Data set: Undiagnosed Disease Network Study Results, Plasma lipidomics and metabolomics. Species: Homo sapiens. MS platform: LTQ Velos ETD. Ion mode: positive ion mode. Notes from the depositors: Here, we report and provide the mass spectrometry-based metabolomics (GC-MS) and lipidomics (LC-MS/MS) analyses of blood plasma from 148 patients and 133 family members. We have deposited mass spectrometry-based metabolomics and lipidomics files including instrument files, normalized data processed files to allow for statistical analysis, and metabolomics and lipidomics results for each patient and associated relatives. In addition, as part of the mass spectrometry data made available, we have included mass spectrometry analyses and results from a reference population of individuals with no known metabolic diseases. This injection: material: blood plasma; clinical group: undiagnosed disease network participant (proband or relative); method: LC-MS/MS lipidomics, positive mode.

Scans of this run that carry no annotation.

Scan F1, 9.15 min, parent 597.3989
[
163.111	3
219.174	100
565.382	12
579.435	3
]

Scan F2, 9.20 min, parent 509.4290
[
154.065	31
356.229	100
357.198	4
448.343	3
449.316	4
478.448	29
479.437	3
491.343	7
]

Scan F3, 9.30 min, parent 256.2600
[
123.117	4
124.120	1
143.143	1
238.216	1
256.263	100
]

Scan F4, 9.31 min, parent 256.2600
[
72.070	95
95.078	3
98.125	4
107.063	2
114.076	4
123.023	35
124.131	26
140.917	4
143.164	35
144.092	7
155.138	2
158.111	2
169.125	5
170.059	3
182.023	3
196.933	4
198.120	4
220.271	5
224.122	3
228.181	3
238.251	100
239.168	6
]

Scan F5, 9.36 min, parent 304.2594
[
151.125	72
177.169	94
182.096	10
191.215	14
197.077	9
215.031	41
219.152	17
245.114	100
258.164	16
268.246	15
285.829	20
301.280	23
]

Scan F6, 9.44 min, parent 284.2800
[
95.085	2
97.124	3
98.085	3
109.024	3
110.076	2
111.091	3
112.067	2
114.060	2
123.009	2
125.111	2
128.117	3
129.050	3
136.065	3
137.093	2
143.167	3
149.060	3
150.050	4
152.082	2
156.088	3
157.057	2
163.129	2
164.103	3
166.107	2
170.086	2
171.159	3
178.139	3
185.232	3
192.096	3
199.154	3
213.193	3
227.201	4
247.300	6
248.225	56
249.206	23
266.221	100
267.256	42
]

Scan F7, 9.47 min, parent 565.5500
[
248.172	3
265.117	3
266.157	4
282.182	55
283.176	100
284.184	56
547.360	2
]

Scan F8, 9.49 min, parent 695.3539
[
99.927	6
107.085	5
163.108	5
163.988	5
164.918	5
184.073	24
304.260	100
310.226	5
414.159	50
637.416	25
]

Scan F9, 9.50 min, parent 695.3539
[
184.149	3
299.273	3
413.304	11
414.137	100
453.294	5
507.520	2
575.474	9
579.262	4
597.296	3
610.121	5
610.968	2
635.312	10
637.329	33
638.215	2
639.364	2
651.385	3
676.450	2
677.354	7
678.436	3
]

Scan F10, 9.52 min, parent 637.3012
[
183.955	5
200.160	7
307.113	3
320.217	4
336.970	9
356.167	100
393.056	32
413.086	5
449.189	4
469.211	7
478.453	4
525.258	10
577.175	2
579.311	2
581.213	93
601.633	4
619.521	4
]

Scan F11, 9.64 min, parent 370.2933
[
95.108	5
98.134	10
121.069	3
123.035	85
135.102	4
147.132	3
148.160	2
154.114	31
190.029	2
199.147	20
205.244	3
217.097	10
229.288	2
233.189	4
243.283	4
244.267	2
254.833	2
257.324	2
311.297	5
314.298	2
339.303	5
353.271	2
370.289	100
]

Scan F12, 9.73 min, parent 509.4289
[
154.070	31
240.184	2
356.258	100
357.295	4
478.421	31
491.368	10
]
